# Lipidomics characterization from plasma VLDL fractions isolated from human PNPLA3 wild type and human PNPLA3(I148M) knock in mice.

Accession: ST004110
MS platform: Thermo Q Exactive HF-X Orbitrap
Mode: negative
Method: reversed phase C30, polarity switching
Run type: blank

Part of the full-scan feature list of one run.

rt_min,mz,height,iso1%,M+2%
23.63,542.8556,8.5e4,-,-
23.63,264.9342,7.9e4,-,-
23.63,529.4722,7.4e4,-,-
23.65,798.6067,1.3e5,-,-
23.65,756.9457,1.2e5,-,-
23.65,586.9034,1.1e5,-,-
23.65,243.0603,1.0e5,-,-
23.66,727.6021,7.2e4,-,-
23.66,202.9177,6.5e4,-,-
23.67,442.8946,1.5e5,-,-
23.67,484.9548,1.4e5,-,-
23.67,333.9384,1.0e5,-,-
23.67,248.9277,9.5e4,-,-
23.67,208.0725,9.0e4,-,-
23.67,219.0984,7.8e4,-,-
23.67,229.9374,7.5e4,-,-
23.69,331.1126,1.4e5,-,-
23.69,779.7492,7.6e4,-,-
23.72,588.8351,1.2e5,-,-
23.73,852.9647,1.1e5,-,-
23.73,466.9447,9.1e4,-,-
23.73,440.4194,8.3e4,-,-
23.75,482.4666,1.1e5,-,-
23.75,427.1564,9.0e4,-,-
23.75,511.4737,8.9e4,-,-
23.75,467.9480,8.7e4,-,-
23.75,454.4357,8.6e4,-,-
23.76,510.8821,1.1e5,-,-
23.76,329.1194,8.9e4,-,-
23.76,267.0103,8.6e4,-,-
23.78,378.9184,9.5e4,-,-
23.78,315.1428,8.7e4,-,-
23.78,402.9841,7.2e4,-,-
23.78,264.0953,6.8e4,-,-
23.78,362.9408,5.3e4,-,-
23.79,248.7300,1.3e5,-,-
23.81,334.9972,7.1e4,-,-
23.82,542.8550,9.2e4,-,-
23.82,202.9178,8.9e4,-,-
23.82,341.1581,7.3e4,-,-
23.83,276.1035,9.8e4,-,-
23.83,294.9529,8.8e4,-,-
23.83,586.9031,7.8e4,-,-
23.83,429.1358,6.5e4,-,-
23.85,838.9484,1.3e5,-,-
23.85,403.1586,8.5e4,-,-
23.86,249.1183,1.2e5,-,-
23.86,551.5415,1.2e5,-,-
23.86,556.8711,9.5e4,-,-
23.86,705.7138,6.3e4,-,-
23.86,204.9699,6.0e4,-,-
23.88,230.0412,1.0e5,-,-
23.89,310.9312,1.2e5,-,-
23.89,384.0835,1.2e5,-,-
23.89,231.0485,9.1e4,-,-
23.89,258.1213,7.9e4,-,-
23.91,414.1246,1.6e5,-,-
23.91,455.4112,1.4e5,-,-
23.91,348.8699,1.2e5,-,-
23.91,572.8875,1.1e5,-,-
23.91,427.1560,9.5e4,-,-
23.91,286.1161,8.4e4,-,-
23.92,374.9070,1.5e5,-,-
23.92,578.8684,1.1e5,-,-
23.92,542.4862,9.5e4,-,-
23.92,300.9759,8.6e4,-,-
23.92,219.0983,7.4e4,-,-
23.94,743.5955,1.3e5,-,-
23.94,247.0939,1.1e5,-,-
23.94,677.6820,6.1e4,-,-
23.95,544.9667,8.8e4,-,-
23.95,371.1687,7.5e4,-,-
23.97,262.9893,1.2e5,-,-
23.97,586.8378,1.0e5,-,-
23.97,779.7487,9.8e4,-,-
23.97,362.8761,9.5e4,-,-
23.98,793.6295,1.2e5,-,-
23.98,269.1399,7.6e4,-,-
23.98,486.9515,7.4e4,-,-
24.00,248.8297,1.2e5,-,-
24.00,386.1300,1.1e5,-,-
24.00,390.8704,9.6e4,-,-
24.00,304.1266,9.1e4,-,-
24.00,257.9395,8.8e4,-,-
24.00,250.9643,7.9e4,-,-
24.00,208.0724,7.1e4,-,-
24.01,250.1592,1.2e5,-,-
24.02,428.1017,1.1e5,-,-
24.02,294.9531,1.1e5,-,-
24.02,570.8901,1.0e5,-,-
24.02,365.1348,9.9e4,-,-
24.02,467.9480,8.6e4,-,-
24.02,361.1483,7.1e4,-,-
24.04,696.6588,1.1e5,-,-
24.07,315.1421,1.0e5,-,-
24.07,724.6897,9.1e4,-,-
24.10,344.0909,1.0e5,-,-
24.10,482.4660,9.7e4,-,-
24.10,606.8487,8.1e4,-,-
24.10,529.4729,6.2e4,-,-
24.11,292.0902,1.1e5,-,-
24.11,304.1265,8.0e4,-,-
24.11,1029.8721,7.7e4,-,-
24.11,511.4738,7.5e4,-,-
24.13,713.6203,1.5e5,-,-
24.13,756.9451,1.1e5,-,-
24.13,229.9373,8.4e4,-,-
24.13,400.1088,8.0e4,-,-
24.13,221.1541,6.9e4,-,-
24.14,262.1236,1.2e5,-,-
24.14,249.0231,9.3e4,-,-
24.14,485.1624,7.8e4,-,-
24.14,375.1643,7.1e4,-,-
24.16,323.0360,7.7e4,-,-
24.16,300.9759,7.3e4,-,-
24.16,504.8762,5.1e4,-,-
24.16,426.9810,4.2e4,-,-
24.17,539.5050,9.1e4,-,-
24.17,297.1533,7.0e4,-,-
24.19,427.1561,1.3e5,-,-
24.19,456.8979,9.9e4,-,-
24.19,307.1091,9.8e4,-,-
24.19,358.0868,9.8e4,-,-
24.19,249.2138,9.3e4,-,-
24.19,492.8559,8.6e4,-,-
24.20,348.8697,1.6e5,-,-
24.20,572.8876,1.2e5,-,-
24.20,514.9211,9.9e4,-,-
24.20,556.8713,7.8e4,-,-
24.21,397.3687,1.6e5,-,-
24.21,264.9342,9.8e4,-,-
24.21,542.8546,7.4e4,-,-
24.23,751.7175,1.4e5,-,-
24.23,508.8937,9.1e4,-,-
24.23,467.9482,7.3e4,-,-
24.24,743.5957,8.8e4,-,-
24.26,250.1591,1.2e5,-,-
24.26,227.1151,6.9e4,-,-
24.27,453.1358,6.6e4,-,-
24.29,384.0835,1.2e5,-,-
24.29,250.9643,8.3e4,-,-
24.29,383.3534,7.9e4,-,-
24.30,262.1237,1.2e5,-,-
24.30,710.6499,9.6e4,-,-
24.30,578.8701,8.7e4,-,-
24.30,315.1426,8.1e4,-,-
24.30,421.9422,6.8e4,-,-
24.32,285.9672,8.7e4,-,-
24.32,333.9383,8.6e4,-,-
24.32,378.9187,8.5e4,-,-
24.32,371.1685,7.6e4,-,-
24.32,400.1087,6.6e4,-,-
24.33,550.8799,1.6e5,-,-
24.33,236.1056,1.2e5,-,-
24.33,510.8823,1.1e5,-,-
24.33,375.1641,9.6e4,-,-
24.33,399.9599,9.5e4,-,-
24.33,852.9644,8.2e4,-,-
24.33,471.1462,7.2e4,-,-
24.35,586.9032,1.1e5,-,-
24.35,542.4859,8.6e4,-,-
24.35,529.4729,8.0e4,-,-
24.35,466.9448,6.8e4,-,-
24.36,317.9654,1.1e5,-,-
24.36,225.8968,9.6e4,-,-
24.36,606.8484,8.1e4,-,-
24.36,286.1160,7.7e4,-,-
24.36,456.8974,6.3e4,-,-
24.38,736.5858,1.2e5,-,-
24.38,294.1793,1.1e5,-,-
24.39,385.9392,1.3e5,-,-
24.39,276.1037,1.1e5,-,-
24.39,300.9759,8.7e4,-,-
24.40,455.4112,1.4e5,-,-
24.40,386.1297,1.1e5,-,-
24.40,439.8889,9.3e4,-,-
24.40,212.9876,6.3e4,-,-
24.42,248.8269,1.1e5,-,-
24.42,427.1562,1.1e5,-,-
24.42,597.5457,1.0e5,-,-
24.42,551.5416,1.0e5,-,-
24.42,584.9057,8.7e4,-,-
24.42,301.0767,6.4e4,-,-
24.43,428.1016,1.0e5,-,-
24.43,793.6295,1.0e5,-,-
24.43,719.5866,8.0e4,-,-
24.43,361.1484,7.8e4,-,-
24.43,371.1690,7.0e4,-,-
24.45,457.3887,1.5e5,-,-
24.45,743.5955,1.3e5,-,-
24.45,514.9213,7.2e4,-,-
24.46,257.9394,9.9e4,-,-
24.46,544.9671,9.6e4,-,-
24.46,625.5773,9.3e4,-,-
24.48,724.8748,8.3e4,-,-
24.48,514.4537,7.6e4,-,-
24.49,333.9383,1.1e5,-,-
24.49,229.9374,8.9e4,-,-
24.49,253.0889,8.9e4,-,-
24.51,444.9731,7.9e4,-,-
24.51,644.9608,7.8e4,-,-
24.51,341.1082,7.6e4,-,-
24.52,367.9070,1.2e5,-,-
24.52,570.8901,9.6e4,-,-
24.52,244.1066,9.4e4,-,-
24.52,702.5884,9.2e4,-,-
24.54,483.4425,1.5e5,-,-
24.54,262.1235,9.5e4,-,-
24.58,219.0982,9.8e4,-,-
24.58,565.5571,9.2e4,-,-
24.58,341.1586,7.8e4,-,-
24.58,205.0517,5.6e4,-,-
24.59,482.9575,1.2e5,-,-
24.59,653.6084,5.8e4,-,-
24.61,224.8979,1.4e5,-,-
24.61,249.0141,1.2e5,-,-
24.61,498.7854,1.1e5,-,-
24.61,344.0909,9.9e4,-,-
24.61,371.1687,8.1e4,-,-
24.61,458.8947,8.1e4,-,-
24.62,248.7302,1.3e5,-,-
24.62,508.8936,8.8e4,-,-
24.62,231.0483,7.8e4,-,-
24.62,334.9976,7.0e4,-,-
24.62,466.9447,6.4e4,-,-
24.64,762.6021,1.4e5,-,-
24.64,384.0842,8.3e4,-,-
24.64,568.8914,7.5e4,-,-
24.64,229.1075,6.6e4,-,-
24.65,440.4197,8.7e4,-,-
24.65,264.9344,8.5e4,-,-
24.65,317.0823,6.3e4,-,-
24.67,471.4044,1.2e5,-,-
24.67,257.1254,1.2e5,-,-
24.67,511.4734,9.8e4,-,-
24.67,202.9178,8.1e4,-,-
24.67,387.1640,7.6e4,-,-
24.67,737.5821,7.5e4,-,-
24.67,439.8890,7.2e4,-,-
24.68,249.2137,9.6e4,-,-
24.70,442.8945,1.2e5,-,-
24.70,578.8699,1.1e5,-,-
24.70,736.5861,8.1e4,-,-
24.71,597.5457,1.2e5,-,-
24.71,375.1640,1.0e5,-,-
24.71,427.1561,1.0e5,-,-
24.71,236.1055,8.9e4,-,-
24.72,341.1582,1.0e5,-,-
24.72,586.8375,6.9e4,-,-
24.74,500.9065,1.2e5,-,-
24.74,331.1128,1.1e5,-,-
24.75,719.5869,1.1e5,-,-
24.75,586.9030,9.9e4,-,-
24.77,348.8698,1.5e5,-,-
24.77,620.8645,1.2e5,-,-
24.77,314.1090,1.1e5,-,-
24.78,594.9636,1.2e5,-,-
24.78,264.9342,1.0e5,-,-
24.78,250.9642,1.0e5,-,-
24.78,344.0907,9.8e4,-,-
24.78,454.4356,7.7e4,-,-
24.80,213.0990,9.3e4,-,-
24.80,303.1314,8.6e4,-,-
24.80,229.9374,7.1e4,-,-
24.81,793.6300,1.4e5,-,-
24.81,455.4112,1.3e5,-,-
24.81,570.8896,1.0e5,-,-
24.81,482.4663,9.2e4,-,-
24.81,276.1037,8.9e4,-,-
24.81,286.1161,8.2e4,-,-
24.83,249.0101,1.5e5,-,-
24.83,313.0465,1.4e5,-,-
24.83,241.0945,1.1e5,-,-
24.83,511.4736,1.0e5,-,-
24.83,236.9298,1.0e5,-,-
24.83,435.8943,1.0e5,-,-
24.83,779.7501,9.1e4,-,-
24.83,542.4862,8.5e4,-,-
24.84,544.9667,1.0e5,-,-
24.84,535.9349,8.5e4,-,-
24.86,236.1054,1.2e5,-,-
24.86,367.9069,1.2e5,-,-
24.86,385.1344,5.7e4,-,-
24.87,498.7850,1.4e5,-,-
24.87,482.9575,1.1e5,-,-
24.87,852.9644,1.0e5,-,-
24.87,385.9393,9.3e4,-,-
24.87,294.9532,8.1e4,-,-
24.87,266.9102,7.0e4,-,-
24.89,250.1591,1.3e5,-,-
24.89,510.8821,9.9e4,-,-
24.89,399.9600,8.9e4,-,-
24.89,514.4546,8.7e4,-,-
24.89,529.4719,7.0e4,-,-
24.90,439.8889,1.1e5,-,-
24.90,606.8480,9.6e4,-,-
24.90,247.7957,8.8e4,-,-
24.90,625.5763,8.2e4,-,-
24.91,536.8639,1.5e5,-,-
24.91,490.9624,1.2e5,-,-
24.93,287.0695,1.4e5,-,-
24.93,713.6207,1.2e5,-,-
24.94,656.8858,1.3e5,-,-
24.96,539.5052,8.9e4,-,-
24.96,472.9362,8.8e4,-,-
24.96,304.1264,8.8e4,-,-
24.96,710.6513,7.3e4,-,-
24.97,243.0602,1.2e5,-,-
24.97,454.4355,6.7e4,-,-
24.99,751.7177,1.2e5,-,-
25.00,225.8969,1.0e5,-,-
25.00,557.8342,9.8e4,-,-
25.00,327.0926,9.5e4,-,-
25.00,440.4189,8.9e4,-,-
25.02,257.9395,1.1e5,-,-
25.02,840.9454,1.1e5,-,-
25.02,618.8669,1.0e5,-,-
25.02,588.8346,8.3e4,-,-
25.02,737.5808,7.9e4,-,-
25.02,779.7513,7.0e4,-,-
25.03,230.0412,1.2e5,-,-
25.03,231.0483,1.2e5,-,-
25.03,736.5855,9.2e4,-,-
25.03,508.8938,8.0e4,-,-
25.03,213.0761,5.1e4,-,-
25.05,471.4043,1.1e5,-,-
25.05,835.8125,9.8e4,-,-
25.05,556.8721,9.1e4,-,-
25.05,625.5767,9.1e4,-,-
25.05,303.1318,7.8e4,-,-
25.06,262.9894,1.2e5,-,-
25.06,514.4542,1.0e5,-,-
25.07,756.9454,1.3e5,-,-
25.07,219.0982,9.9e4,-,-
25.07,253.0889,9.7e4,-,-
25.07,300.9762,9.7e4,-,-
25.07,301.5264,9.1e4,-,-
25.09,570.8901,9.8e4,-,-
25.09,276.1038,9.6e4,-,-
25.10,248.7301,1.2e5,-,-
25.10,529.4714,7.6e4,-,-
25.10,269.1402,7.2e4,-,-
25.10,482.4664,6.4e4,-,-
25.12,644.9608,7.9e4,-,-
25.12,507.8761,7.5e4,-,-
25.13,341.1084,8.9e4,-,-
25.13,264.9342,8.6e4,-,-
25.13,608.8458,6.6e4,-,-
25.15,511.4736,1.1e5,-,-
25.15,244.1066,7.7e4,-,-
25.16,249.1178,1.1e5,-,-
25.16,236.1055,1.0e5,-,-
25.16,625.5772,1.0e5,-,-
25.16,247.7956,8.5e4,-,-
25.16,490.9625,8.1e4,-,-
25.18,772.9584,1.6e5,-,-
25.18,540.8581,1.3e5,-,-
25.18,494.9701,9.6e4,-,-
25.18,384.0839,7.9e4,-,-
25.18,315.1423,6.3e4,-,-
25.19,374.9068,1.3e5,-,-
25.19,264.0953,1.1e5,-,-
25.19,840.9466,1.1e5,-,-
25.19,702.5880,9.0e4,-,-
25.19,525.4713,7.6e4,-,-
25.21,248.8297,1.1e5,-,-
25.21,551.5413,8.1e4,-,-
25.21,208.0491,8.1e4,-,-
25.22,348.8698,1.2e5,-,-
25.22,286.1159,1.0e5,-,-
25.22,467.9479,7.7e4,-,-
25.24,294.1794,1.0e5,-,-
25.24,696.6584,9.6e4,-,-
25.24,421.9423,8.0e4,-,-
25.25,248.9375,1.4e5,-,-
25.25,313.0464,1.3e5,-,-
25.25,300.0815,1.1e5,-,-
25.25,620.8648,9.1e4,-,-
25.25,333.9384,8.9e4,-,-
25.25,427.1065,8.2e4,-,-
25.26,510.8817,1.3e5,-,-
25.26,586.9029,9.2e4,-,-
25.26,229.1307,7.7e4,-,-
25.28,428.1015,1.0e5,-,-
25.28,385.1346,8.9e4,-,-
25.29,314.1088,1.4e5,-,-
25.29,606.8487,9.6e4,-,-
25.29,213.0990,8.7e4,-,-
25.31,266.9103,1.4e5,-,-
25.31,246.1211,8.6e4,-,-
25.31,417.1745,8.2e4,-,-
25.32,253.0887,1.5e5,-,-
25.32,219.1094,1.1e5,-,-
25.32,399.9598,9.6e4,-,-
25.34,304.1265,1.5e5,-,-
25.34,278.1109,1.4e5,-,-
25.34,241.0943,1.1e5,-,-
25.34,363.0041,1.1e5,-,-
25.34,200.9190,1.1e5,-,-
25.34,507.8761,1.0e5,-,-
